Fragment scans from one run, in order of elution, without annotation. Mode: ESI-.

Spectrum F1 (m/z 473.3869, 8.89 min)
457.350, 14
473.386, 100

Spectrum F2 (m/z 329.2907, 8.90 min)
236.103, 2
246.900, 2
295.249, 2
311.278, 7
312.283, 2
313.256, 13
329.289, 100

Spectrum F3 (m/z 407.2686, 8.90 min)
152.968, 10
389.256, 100
390.259, 29
391.255, 6
407.266, 42

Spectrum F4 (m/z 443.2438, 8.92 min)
112.986, 100

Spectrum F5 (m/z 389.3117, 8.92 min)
329.287, 100

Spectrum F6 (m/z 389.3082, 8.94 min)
329.290, 100

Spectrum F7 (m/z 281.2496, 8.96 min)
281.249, 100

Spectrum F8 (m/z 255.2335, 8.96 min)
237.225, 3
255.233, 100

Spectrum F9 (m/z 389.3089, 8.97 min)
329.290, 100
329.313, 69

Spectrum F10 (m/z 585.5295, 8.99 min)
255.234, 100
256.237, 16
257.239, 1

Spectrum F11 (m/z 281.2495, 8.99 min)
281.250, 100

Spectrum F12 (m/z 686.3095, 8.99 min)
312.288, 100

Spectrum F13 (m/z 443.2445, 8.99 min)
255.236, 100
425.133, 61

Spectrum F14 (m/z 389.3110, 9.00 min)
329.287, 100

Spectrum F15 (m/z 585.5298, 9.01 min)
255.234, 100
256.237, 14
257.240, 2

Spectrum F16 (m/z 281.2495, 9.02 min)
281.249, 100

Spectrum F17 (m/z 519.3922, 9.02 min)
112.986, 100

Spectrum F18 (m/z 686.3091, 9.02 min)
312.291, 100
356.325, 46

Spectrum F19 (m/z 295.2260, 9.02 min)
255.233, 100

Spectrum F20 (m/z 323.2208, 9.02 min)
255.233, 100

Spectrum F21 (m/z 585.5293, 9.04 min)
255.234, 100
256.237, 13

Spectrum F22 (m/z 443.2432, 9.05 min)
112.986, 100

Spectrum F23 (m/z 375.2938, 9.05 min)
299.048, 100

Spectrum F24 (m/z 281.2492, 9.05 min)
281.249, 100

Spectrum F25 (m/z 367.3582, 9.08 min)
366.166, 14
367.359, 100

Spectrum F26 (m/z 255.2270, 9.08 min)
253.217, 100

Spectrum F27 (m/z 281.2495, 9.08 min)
281.249, 100

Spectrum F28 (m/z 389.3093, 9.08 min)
329.293, 100

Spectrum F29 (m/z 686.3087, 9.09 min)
312.298, 100
456.281, 79
641.571, 85

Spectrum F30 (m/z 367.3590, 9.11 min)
367.358, 100

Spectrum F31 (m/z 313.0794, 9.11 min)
255.232, 100

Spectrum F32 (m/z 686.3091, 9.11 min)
126.902, 100

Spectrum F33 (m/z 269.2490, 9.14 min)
269.248, 100

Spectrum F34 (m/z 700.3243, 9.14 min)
305.007, 14
312.292, 100
313.294, 22
367.352, 15
456.272, 15
476.278, 21
496.285, 17
517.291, 19
540.275, 15
641.566, 31

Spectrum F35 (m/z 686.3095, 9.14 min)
312.293, 100
476.277, 86
516.289, 86
642.567, 72

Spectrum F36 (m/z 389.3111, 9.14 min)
329.288, 100

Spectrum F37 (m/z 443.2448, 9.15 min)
112.985, 100

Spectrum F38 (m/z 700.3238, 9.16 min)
126.904, 15
305.006, 21
312.272, 15
312.292, 100
313.295, 28
367.361, 26
368.359, 17
456.272, 17
476.279, 22
516.288, 38
641.583, 28
642.573, 21

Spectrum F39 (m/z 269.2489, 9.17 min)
269.250, 100

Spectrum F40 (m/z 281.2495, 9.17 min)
281.249, 100
281.274, 5

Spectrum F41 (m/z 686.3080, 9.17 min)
312.293, 100

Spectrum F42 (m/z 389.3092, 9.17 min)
329.287, 100

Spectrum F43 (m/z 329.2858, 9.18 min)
161.991, 1
221.156, 1
269.250, 1
282.251, 1
311.278, 12
312.279, 2
313.203, 2
313.257, 10
314.263, 2
329.289, 100

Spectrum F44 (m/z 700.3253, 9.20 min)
293.177, 10
312.292, 100
313.294, 28
367.360, 32
368.364, 20
369.363, 9
456.269, 10
476.282, 20
496.281, 13
516.290, 9
641.572, 20
681.741, 9

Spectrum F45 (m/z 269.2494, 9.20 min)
269.247, 100

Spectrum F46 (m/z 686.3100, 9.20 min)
312.294, 100
641.571, 46

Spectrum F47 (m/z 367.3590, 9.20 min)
367.357, 100

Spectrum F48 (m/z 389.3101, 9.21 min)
329.290, 100

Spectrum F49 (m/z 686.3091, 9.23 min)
312.294, 100
476.264, 17
496.279, 29
641.578, 32

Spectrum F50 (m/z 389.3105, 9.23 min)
329.290, 100

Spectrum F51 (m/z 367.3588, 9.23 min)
367.360, 100

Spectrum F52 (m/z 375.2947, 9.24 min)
281.249, 100

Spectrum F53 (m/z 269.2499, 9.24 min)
269.250, 100

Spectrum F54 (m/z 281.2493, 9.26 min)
281.249, 100

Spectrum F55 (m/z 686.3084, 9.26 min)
312.293, 100

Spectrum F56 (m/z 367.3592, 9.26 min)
367.358, 100

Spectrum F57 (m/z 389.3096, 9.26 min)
331.287, 100

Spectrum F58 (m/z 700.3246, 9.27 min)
312.291, 100
313.292, 33
367.359, 17
368.360, 17
369.358, 11
456.270, 24
476.273, 29
496.284, 17
514.136, 9
514.710, 11
516.289, 31
517.163, 13
556.273, 9
581.057, 11
641.579, 33

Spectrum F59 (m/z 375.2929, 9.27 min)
281.248, 100

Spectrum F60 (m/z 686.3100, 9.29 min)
258.166, 32
312.290, 100
540.272, 43

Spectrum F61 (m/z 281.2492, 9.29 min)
281.249, 100

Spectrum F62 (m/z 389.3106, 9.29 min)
329.289, 100

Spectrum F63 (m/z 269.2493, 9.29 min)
269.250, 100

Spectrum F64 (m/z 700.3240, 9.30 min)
305.005, 16
312.292, 100
313.286, 12
313.300, 18
367.360, 16
368.361, 20
456.270, 18
457.276, 8
476.274, 14
498.269, 8
516.287, 28
641.577, 21
642.578, 18

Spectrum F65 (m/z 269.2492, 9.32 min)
269.249, 100

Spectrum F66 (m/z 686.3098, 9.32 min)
312.287, 100
641.573, 63

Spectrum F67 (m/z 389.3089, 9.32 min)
329.288, 100

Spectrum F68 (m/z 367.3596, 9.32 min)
367.357, 100

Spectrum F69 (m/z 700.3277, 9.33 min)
305.004, 10
312.292, 100
313.293, 15
314.295, 7
325.014, 8
367.360, 15
368.362, 9
456.270, 9
476.280, 11
477.280, 6
491.184, 8
496.281, 21
516.289, 10
517.298, 9
641.570, 25
642.579, 10

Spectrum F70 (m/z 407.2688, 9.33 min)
152.966, 9
361.226, 5
388.285, 7
389.256, 100
390.256, 34
391.252, 13
407.265, 35

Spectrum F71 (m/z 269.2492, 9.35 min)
269.249, 100

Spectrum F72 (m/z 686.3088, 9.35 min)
312.286, 100
312.298, 45
641.579, 41

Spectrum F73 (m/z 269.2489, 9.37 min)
269.250, 100

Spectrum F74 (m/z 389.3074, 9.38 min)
329.291, 100

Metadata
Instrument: Bruker timsTOF
Run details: run type: blank
Study: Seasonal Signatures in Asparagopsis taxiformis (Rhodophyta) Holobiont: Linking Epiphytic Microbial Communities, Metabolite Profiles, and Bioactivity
